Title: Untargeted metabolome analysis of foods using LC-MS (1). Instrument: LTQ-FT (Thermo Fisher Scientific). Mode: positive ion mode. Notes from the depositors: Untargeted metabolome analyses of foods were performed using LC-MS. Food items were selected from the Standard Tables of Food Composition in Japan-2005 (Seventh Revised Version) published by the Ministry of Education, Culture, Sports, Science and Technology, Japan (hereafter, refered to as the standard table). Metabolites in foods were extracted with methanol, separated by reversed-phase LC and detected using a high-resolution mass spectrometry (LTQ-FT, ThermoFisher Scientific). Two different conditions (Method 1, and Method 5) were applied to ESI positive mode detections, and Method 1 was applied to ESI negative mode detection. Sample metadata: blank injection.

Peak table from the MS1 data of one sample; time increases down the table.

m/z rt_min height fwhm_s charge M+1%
450.221 62.95 2.1e3 30 - -
334.186 62.99 3.9e3 20 - -
745.538 62.99 2.4e3 123 - -
1381.069 62.99 2.4e3 20 - -
392.287 63.02 3.4e3 50 - -
408.277 63.02 2.9e3 36 - -
552.445 63.02 2.6e3 22 - -
424.961 63.02 2.3e3 26 - -
359.260 63.02 2.3e3 21 - -
613.831 63.05 4.5e3 22 - -
357.245 63.05 4.0e3 17 - -
355.230 63.05 2.3e3 13 - -
789.206 63.05 2.2e3 20 - -
325.210 63.05 2.1e3 42 - -
408.222 63.11 3.3e3 22 - -
424.970 63.11 2.9e3 16 - -
552.452 63.11 2.8e3 15 - -
394.611 63.11 2.6e3 24 - -
376.233 63.11 2.5e3 46 - -
392.264 63.11 2.4e3 44 - -
341.250 63.11 2.3e3 13 - -
440.267 63.14 4.5e3 34 - -
364.269 63.14 2.6e3 47 - -
346.258 63.17 2.3e3 42 - -
360.238 63.20 3.1e3 16 - -
266.232 63.23 3.1e3 22 - -
396.259 63.23 2.8e3 35 - -
279.159 63.23 2.6e3 35 - -
343.266 63.23 2.5e3 15 - -
355.229 63.23 2.2e3 13 - -
690.576 63.32 3.6e3 13 - -
613.862 63.38 3.3e3 11 - -
341.250 63.38 2.8e3 28 - -
387.219 63.38 2.4e3 54 - -
396.259 63.38 2.1e3 15 - -
357.245 63.41 4.0e3 25 - -
343.211 63.41 2.2e3 27 - -
289.164 63.41 2.2e3 24 - -
422.256 63.44 3.0e3 23 - -
613.840 63.47 3.4e3 31 - -
